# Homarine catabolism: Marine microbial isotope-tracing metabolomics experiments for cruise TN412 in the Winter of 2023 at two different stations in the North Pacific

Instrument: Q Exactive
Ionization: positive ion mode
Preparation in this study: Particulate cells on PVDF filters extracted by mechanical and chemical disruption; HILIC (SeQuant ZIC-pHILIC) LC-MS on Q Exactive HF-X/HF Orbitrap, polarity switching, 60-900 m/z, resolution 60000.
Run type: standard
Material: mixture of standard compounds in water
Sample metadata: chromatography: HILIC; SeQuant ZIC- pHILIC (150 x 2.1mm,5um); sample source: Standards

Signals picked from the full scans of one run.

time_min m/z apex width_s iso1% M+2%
6.62 360.228 9.7e4 24 - -
6.62 102.047 7.8e4 24 - -
6.62 215.088 5.2e4 18 - -
6.62 494.170 5.0e4 11 - -
6.62 104.791 4.2e4 10 - -
6.62 267.059 3.2e4 8 - -
6.62 171.138 2.9e4 6 - -
6.63 216.095 4.2e4 14 - -
6.63 329.280 2.9e4 5 - -
6.63 93.045 2.8e4 10 - -
6.65 73.065 3.6e4 22 - -
6.65 97.089 3.3e4 6 - -
6.66 430.130 7.8e4 24 - -
6.66 234.185 5.3e4 61 - -
6.68 373.081 1.3e5 27 - -
6.68 69.045 3.1e4 6 - -
6.68 112.200 2.8e4 23 - -
6.69 123.094 8.5e4 18 - -
6.69 392.288 4.8e4 34 - -
6.69 97.040 3.0e4 7 - -
6.71 257.267 3.9e4 58 - -
6.71 102.034 2.9e4 13 - -
6.72 445.165 5.5e4 42 - -
6.72 95.044 3.5e4 15 - -
6.72 115.095 3.3e4 29 - -
6.74 98.985 3.9e4 32 - -
6.74 112.024 3.0e4 22 - -
6.75 234.918 7.2e4 54 - -
6.75 168.946 6.3e4 40 - -
6.75 338.056 5.6e4 36 - -
6.75 114.128 3.8e4 33 - -
6.75 154.098 3.5e4 9 - -
6.75 166.065 3.5e4 28 - -
6.75 492.324 3.2e4 23 - -
6.75 310.311 3.1e4 28 - -
6.75 125.091 2.4e4 6 - -
6.77 261.121 8.0e4 39 - -
6.77 353.936 5.4e4 48 - -
6.77 439.102 5.2e4 33 - -
6.77 132.066 4.1e4 20 - -
6.77 130.086 3.2e4 21 - -
6.77 121.958 3.0e4 13 - -
6.77 167.107 3.0e4 13 - -
6.78 335.978 3.7e4 5 - -
6.78 384.359 3.3e4 21 - -
6.78 230.140 3.0e4 26 - -
6.80 225.207 1.6e5 82 - -
6.80 62.982 1.3e5 38 - -
6.80 383.400 4.7e4 50 - -
6.80 227.162 2.6e4 12 - -
6.81 112.175 5.4e4 6 - -
6.81 252.025 3.4e4 23 - -
6.81 163.075 3.2e4 20 - -
6.81 109.102 3.1e4 6 - -
6.81 275.091 3.1e4 10 - -
6.81 243.207 3.0e4 12 - -
6.81 139.123 3.0e4 11 - -
6.81 110.061 2.9e4 11 - -
6.81 335.158 2.9e4 10 - -
6.81 180.102 2.8e4 19 - -
6.81 160.097 2.7e4 16 - -
6.83 213.094 4.3e4 11 - -
6.83 112.421 4.3e4 10 - -
6.83 67.042 2.8e4 8 - -
6.85 159.031 3.3e4 12 - -
6.86 339.264 5.0e4 21 - -
6.88 250.051 8.6e4 35 - -
6.88 119.082 5.6e4 10 - -
6.88 217.089 4.1e4 16 - -
6.88 365.207 4.0e4 19 - -
6.88 316.188 3.6e4 20 - -
6.88 76.040 3.6e4 11 - -
6.88 219.048 2.9e4 13 - -
6.88 211.997 2.6e4 8 - -
6.89 228.123 3.9e4 30 - -
6.89 144.928 3.1e4 26 - -
6.89 334.944 2.8e4 17 - -
6.91 104.107 5.1e4 6 - -
6.92 312.041 1.3e5 34 - -
6.94 186.222 3.0e4 13 - -
6.95 168.069 3.5e4 16 - -
6.97 335.979 3.1e4 14 - -
6.97 148.039 3.0e4 14 - -
6.97 162.929 2.5e4 9 - -
6.98 125.071 2.4e5 10 - -
6.98 179.093 2.3e5 3 - -
6.98 149.082 2.0e5 3 - -
6.98 102.067 2.0e5 4 - -
6.98 154.098 1.9e5 5 - -
6.98 163.098 1.8e5 3 - -
6.98 128.082 1.8e5 4 - -
6.98 155.093 1.7e5 5 - -
6.98 117.066 1.7e5 5 - -
6.98 75.056 1.6e5 17 - -
6.98 167.093 1.6e5 5 - -
6.98 138.066 1.6e5 3 - -
6.98 166.098 1.5e5 4 - -
6.98 175.098 1.4e5 3 - -
6.98 152.082 1.4e5 5 - -
6.98 139.098 1.4e5 4 - -
6.98 164.093 1.3e5 3 - -
6.98 165.114 1.3e5 5 - -
6.98 165.077 1.3e5 3 - -
6.98 108.056 1.3e5 4 - -
6.98 156.077 1.3e5 4 - -
6.98 126.103 1.3e5 5 - -
6.98 89.072 1.2e5 5 - -
6.98 114.067 1.1e5 5 - -
6.98 161.082 1.1e5 3 - -
6.98 111.092 1.0e5 5 - -
6.98 109.076 1.0e5 5 - -
6.98 116.082 9.9e4 3 - -
6.98 176.093 9.8e4 4 - -
6.98 153.077 9.1e4 3 - -
6.98 148.087 8.9e4 7 - -
6.98 100.051 8.8e4 5 - -
6.98 127.087 8.7e4 5 - -
6.98 195.088 8.5e4 6 - -
6.98 158.093 7.3e4 6 - -
6.98 233.114 7.0e4 6 - -
6.98 138.103 6.8e4 6 - -
6.98 135.067 6.8e4 6 - -
6.98 143.082 6.5e4 5 - -
6.98 115.087 6.4e4 4 - -
6.98 142.098 6.0e4 4 - -
6.98 168.077 6.0e4 5 - -
6.98 129.066 5.9e4 7 - -
6.98 121.076 5.4e4 3 - -
6.98 139.087 5.1e4 4 - -
6.98 144.077 5.0e4 4 - -
6.98 120.056 4.6e4 5 - -
6.98 157.097 4.5e4 43 - -
6.98 85.040 4.5e4 5 - -
6.98 236.114 4.0e4 8 - -
6.98 246.134 4.0e4 6 - -
6.98 198.124 3.5e4 14 - -
6.98 125.091 3.5e4 7 - -
6.98 112.421 3.5e4 6 - -
6.98 244.119 2.9e4 6 - -
6.98 330.264 2.9e4 17 - -
6.98 71.061 2.8e4 5 - -
6.98 85.051 2.7e4 13 - -
6.98 186.124 2.7e4 20 - -
6.98 68.050 2.5e4 14 - -
6.98 257.150 2.5e4 24 - -
7.00 113.071 1.6e5 6 - -
7.00 195.124 6.5e4 5 - -
7.00 111.067 4.7e4 24 - -
7.00 282.030 4.4e4 16 - -
7.00 69.045 4.2e4 12 - -
7.00 114.055 3.8e4 8 - -
7.00 102.034 3.5e4 17 - -
7.00 128.071 2.9e4 8 - -
7.01 226.108 2.7e4 9 - -
7.03 112.062 3.6e4 12 - -
7.04 226.180 3.9e4 37 - -
7.04 141.114 3.5e4 23 - -
7.04 153.139 3.2e4 19 - -
7.04 67.042 3.2e4 8 - -
7.04 166.046 2.9e4 16 - -
7.06 341.104 4.2e4 55 - -
7.06 89.108 2.6e4 27 - -
7.06 102.055 2.6e4 16 - -
7.07 130.159 9.8e4 63 - -
7.07 111.805 5.1e4 60 - -
7.07 82.066 4.3e4 31 - -
7.07 154.086 3.4e4 23 - -
7.07 158.154 3.3e4 26 - -
7.07 141.102 2.6e4 9 - -
7.09 95.019 3.6e4 28 - -
7.09 117.103 3.5e4 29 - -
7.09 109.102 3.1e4 5 - -
7.09 355.368 3.0e4 26 - -
7.12 258.135 1.5e5 17 - -
7.12 72.045 4.0e4 30 - -
7.12 135.102 3.4e4 26 - -
7.13 115.123 6.2e4 68 - -
7.13 137.130 4.4e4 13 - -
7.13 152.047 3.5e4 23 - -
7.15 62.982 1.2e5 36 - -
7.15 210.135 8.2e4 14 - -
7.15 139.053 6.9e4 14 - -
7.15 387.026 4.4e4 15 - -
7.15 215.088 4.1e4 15 - -
7.15 111.092 3.7e4 10 - -
7.15 162.985 3.4e4 33 - -
7.15 111.040 3.2e4 7 - -
7.17 110.035 1.6e5 17 - -
7.17 200.054 1.3e5 17 - -
7.17 220.133 8.5e4 84 - -
7.17 178.072 8.3e4 15 - -
7.17 125.108 7.8e4 158 - -
7.17 256.059 5.3e4 59 - -
7.17 217.107 5.0e4 24 - -
7.17 360.015 3.7e4 15 - -
7.18 119.036 1.9e5 15 - -
7.20 273.084 1.4e5 11 - -
7.20 94.041 8.0e4 14 - -
7.20 202.992 6.4e4 10 - -
7.20 112.051 5.6e4 13 - -
7.20 126.092 5.5e4 80 - -
7.21 181.010 1.1e5 14 - -
7.21 343.296 5.5e4 69 - -
7.21 158.081 4.8e4 30 - -
7.21 224.114 4.8e4 16 - -
7.21 228.123 3.9e4 7 - -
7.23 136.630 5.9e4 14 - -
7.23 137.463 4.3e4 16 - -
7.24 91.051 4.6e4 34 - -
7.24 165.068 4.2e4 23 - -
7.24 313.996 3.6e4 21 - -
7.26 160.031 2.4e5 17 - -
7.26 88.051 5.4e4 39 - -
7.26 141.113 4.4e4 16 - -
7.26 340.029 4.3e4 17 - -
7.26 163.075 3.1e4 22 - -
7.27 139.046 4.8e4 17 - -
7.27 89.108 3.7e4 13 - -
7.27 370.116 2.7e4 9 - -
7.29 228.232 3.8e4 32 - -
7.29 112.024 2.4e4 5 - -
7.30 313.143 5.3e4 17 - -
7.30 160.025 4.8e4 23 - -
7.30 226.937 4.0e4 37 - -
7.30 98.985 3.7e4 6 - -
7.32 166.975 5.1e4 59 - -
7.32 492.324 4.4e4 21 - -
7.32 97.040 4.2e4 45 - -
7.32 147.080 3.2e4 12 - -
7.32 222.113 3.2e4 10 - -
7.32 227.159 2.6e4 5 - -
7.32 89.060 2.4e4 20 - -
7.35 330.264 2.8e4 5 - -
7.36 140.082 2.2e5 4 - -
7.36 137.082 1.7e5 5 - -
7.36 149.082 1.0e5 6 - -
7.36 154.098 9.6e4 5 - -
7.36 164.093 8.8e4 6 - -
7.36 99.067 6.5e4 3 - -
7.36 100.051 4.3e4 21 - -
7.36 98.061 3.9e4 13 - -
7.36 129.066 3.8e4 13 - -
7.36 111.092 3.7e4 6 - -
7.36 96.056 3.4e4 6 - -
7.36 160.097 3.2e4 13 - -
7.36 72.045 3.1e4 14 - -
7.38 146.980 9.3e4 55 - -
7.38 120.972 7.0e4 30 - -
7.38 144.928 4.0e4 16 - -
7.38 392.288 3.8e4 21 - -
7.38 95.019 3.2e4 16 - -
7.38 199.181 3.0e4 12 - -
7.38 354.099 3.0e4 5 - -
7.38 186.124 2.5e4 9 - -
7.39 186.944 9.7e4 48 - -
7.39 297.049 4.0e4 25 - -
7.39 355.368 3.8e4 5 - -
7.41 202.922 3.4e4 8 - -
7.41 228.123 2.9e4 9 - -
7.41 96.958 2.6e4 9 - -
7.42 144.077 3.5e4 10 - -
7.42 257.087 2.6e4 9 - -
7.42 112.200 2.5e4 10 - -
7.44 212.033 9.4e4 51 - -
7.44 108.081 3.5e4 6 - -
7.44 159.076 2.5e4 9 - -
7.45 241.004 4.8e4 74 - -
7.47 105.045 3.7e4 31 - -
7.48 112.175 3.4e4 7 - -
7.50 141.051 1.4e5 37 - -
7.50 124.042 1.2e5 8 - -
7.50 445.165 6.2e4 16 - -
7.50 399.109 3.0e4 12 - -
7.52 257.151 3.5e4 8 - -
7.52 282.030 3.5e4 23 - -
7.52 268.141 2.5e4 14 - -
7.53 256.095 4.7e4 11 - -
7.53 141.066 4.1e4 14 - -
7.53 82.066 3.5e4 21 - -
7.53 94.546 3.5e4 16 - -
7.53 111.092 3.5e4 6 - -
7.55 77.073 8.1e4 15 - -
7.55 234.056 5.3e4 16 - -
7.55 270.071 5.2e4 12 - -
7.55 244.118 2.8e4 12 - -
7.56 384.110 1.5e5 14 - -
7.56 326.056 1.3e5 14 - -
7.56 437.161 9.3e4 14 - -
7.56 236.125 7.4e4 13 - -
7.56 216.059 5.9e4 17 - -
7.56 67.042 3.1e4 19 - -
7.58 382.083 2.2e5 13 - -
7.58 345.120 8.8e4 20 - -
7.58 176.066 6.6e4 14 - -
7.58 213.124 4.6e4 21 - -
7.58 473.198 3.8e4 6 - -
7.58 233.112 3.7e4 18 - -
7.59 365.208 4.1e4 4 - -
7.61 449.385 5.7e4 16 - -
7.61 152.047 4.8e4 10 - -
7.61 112.421 4.6e4 47 - -
7.61 248.089 4.1e4 7 - -
7.62 156.015 1.1e5 13 - -
7.62 235.091 7.4e4 14 - -
7.62 112.359 6.6e4 5 - -
7.62 213.094 6.3e4 14 - -
7.62 107.071 5.9e4 14 - -
7.62 329.280 5.0e4 48 - -
7.62 225.099 4.1e4 7 - -
7.62 387.154 3.9e4 9 - -
7.64 224.091 2.1e5 10 - -
7.64 200.122 8.0e4 16 - -
7.64 136.051 6.6e4 13 - -
7.64 116.071 4.8e4 43 - -
7.64 170.104 3.1e4 9 - -
7.65 153.077 7.4e4 15 - -
7.65 69.045 6.9e4 16 - -
7.65 135.067 5.5e4 14 - -
7.65 245.115 4.8e4 16 - -
7.65 115.095 3.7e4 8 - -
7.67 362.031 1.7e5 14 - -
7.67 237.110 1.3e5 11 - -
7.67 323.139 9.3e4 12 - -
7.67 111.743 7.7e4 12 - -
7.67 150.007 7.2e4 15 - -
7.67 102.034 5.0e4 20 - -
7.67 313.144 4.4e4 17 - -
7.67 84.064 3.5e4 20 - -
7.67 297.049 3.1e4 16 - -
7.68 141.051 1.6e5 11 - -
7.68 112.138 5.0e4 7 - -
7.68 82.066 3.7e4 17 - -
7.70 233.112 3.5e4 19 - -
7.70 112.139 3.4e4 9 - -
7.71 441.104 1.5e5 14 - -
7.71 78.035 1.0e5 17 - -
7.71 135.036 5.9e4 11 - -
7.71 215.088 5.3e4 41 - -
7.71 226.180 4.9e4 39 - -
7.71 97.089 4.8e4 28 - -
7.71 127.070 4.7e4 14 - -
7.71 158.154 4.4e4 13 - -
7.73 91.042 6.2e4 48 - -
7.74 114.128 3.0e4 14 - -
7.76 91.051 2.8e4 10 - -
7.77 230.248 3.4e4 14 - -
7.77 355.369 3.0e4 22 - -
7.79 96.081 7.1e4 37 - -
7.79 106.029 6.7e4 16 - -
7.79 213.094 6.7e4 9 - -
7.79 94.546 5.9e4 11 - -
7.79 290.269 4.3e4 18 - -
7.79 150.027 4.2e4 10 - -
7.79 98.061 3.2e4 14 - -
7.80 154.072 8.6e4 23 - -
7.80 339.264 5.6e4 19 - -
7.80 97.048 4.6e4 15 - -
7.80 433.048 4.4e4 11 - -
7.80 219.047 3.4e4 15 - -
7.80 244.118 3.2e4 10 - -
7.82 374.024 1.2e5 20 - -
7.82 393.068 6.9e4 20 - -
7.82 625.098 5.9e4 11 - -
7.82 146.045 5.2e4 14 - -
7.82 452.094 3.9e4 6 - -
7.82 152.082 3.1e4 8 - -
7.82 141.113 2.9e4 9 - -
7.82 315.301 2.8e4 12 - -
7.82 310.310 2.6e4 9 - -
7.85 340.348 3.7e4 9 - -
7.87 112.175 3.7e4 5 - -
7.87 602.022 2.6e4 7 - -
7.88 352.042 1.5e5 14 - -
7.88 332.065 1.1e5 16 - -
7.88 580.040 9.9e4 20 - -
7.88 434.083 6.5e4 10 - -
7.88 115.123 4.6e4 14 - -
7.88 563.130 4.4e4 8 - -
7.88 304.248 3.1e4 10 - -
7.88 186.124 2.6e4 7 - -
7.88 414.004 2.4e4 7 - -
7.90 659.112 5.2e4 10 - -
7.90 166.050 4.0e4 9 - -
7.90 83.015 3.3e4 18 - -
7.90 108.081 2.8e4 8 - -
7.90 164.136 2.7e4 8 - -
7.91 408.037 3.7e4 7 - -
7.91 681.095 3.6e4 8 - -
7.91 84.064 3.6e4 13 - -
7.91 257.267 3.5e4 14 - -
7.91 279.159 3.4e4 4 - -
7.91 199.181 2.7e4 7 - -
7.93 195.123 4.7e4 12 - -
7.94 77.039 4.3e4 18 - -
7.94 143.049 4.2e4 11 - -
7.94 473.198 3.4e4 15 - -
7.96 85.077 1.6e5 5 - -
7.96 162.014 8.4e4 12 - -
7.96 193.134 6.0e4 65 - -
7.96 152.047 5.2e4 16 - -
